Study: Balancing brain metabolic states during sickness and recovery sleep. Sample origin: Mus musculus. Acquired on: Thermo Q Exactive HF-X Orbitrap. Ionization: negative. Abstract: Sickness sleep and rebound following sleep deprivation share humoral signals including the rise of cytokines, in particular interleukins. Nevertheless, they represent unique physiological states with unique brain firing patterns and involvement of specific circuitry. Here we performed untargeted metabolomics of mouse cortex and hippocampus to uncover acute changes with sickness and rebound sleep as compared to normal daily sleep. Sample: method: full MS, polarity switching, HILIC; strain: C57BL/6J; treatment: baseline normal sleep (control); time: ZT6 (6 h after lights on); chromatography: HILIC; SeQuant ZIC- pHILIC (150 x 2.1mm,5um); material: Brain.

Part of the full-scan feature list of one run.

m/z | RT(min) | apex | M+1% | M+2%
145.052 | 4.52 | 5.3e5 | - | -
92.025 | 4.52 | 5.0e5 | - | -
133.052 | 4.52 | 5.0e5 | - | -
121.052 | 4.52 | 5.0e5 | - | -
148.051 | 4.52 | 4.8e5 | - | -
105.046 | 4.52 | 4.7e5 | - | -
136.051 | 4.52 | 4.6e5 | - | -
110.036 | 4.52 | 4.1e5 | - | -
130.041 | 4.52 | 4.0e5 | - | -
118.041 | 4.52 | 3.1e5 | - | -
134.036 | 4.52 | 3.1e5 | - | -
147.067 | 4.52 | 3.0e5 | - | -
131.036 | 4.52 | 2.9e5 | - | -
150.067 | 4.52 | 2.7e5 | - | -
159.068 | 4.52 | 2.6e5 | - | -
122.036 | 4.52 | 2.5e5 | - | -
177.078 | 4.52 | 2.4e5 | - | -
157.052 | 4.52 | 2.3e5 | - | -
175.062 | 4.52 | 2.3e5 | - | -
186.078 | 4.52 | 2.2e5 | - | -
173.082 | 4.52 | 2.1e5 | - | -
146.072 | 4.52 | 2.0e5 | - | -
107.025 | 4.52 | 1.8e5 | - | -
189.078 | 4.52 | 1.6e5 | - | -
162.067 | 4.52 | 1.5e5 | - | -
198.078 | 4.52 | 1.5e5 | - | -
108.020 | 4.52 | 1.5e5 | - | -
96.057 | 4.52 | 1.5e5 | - | -
144.057 | 4.52 | 1.4e5 | - | -
219.175 | 4.54 | 2.4e6 | - | -
134.049 | 4.54 | 1.9e6 | - | -
84.009 | 4.54 | 1.1e6 | - | -
161.062 | 4.54 | 6.0e5 | - | -
221.029 | 4.54 | 2.1e5 | - | -
93.034 | 4.56 | 3.8e6 | - | -
69.034 | 4.56 | 1.2e6 | - | -
135.078 | 4.56 | 8.0e5 | - | -
139.016 | 4.56 | 2.6e5 | - | -
135.071 | 4.56 | 2.0e5 | - | -
266.151 | 4.56 | 1.6e5 | - | -
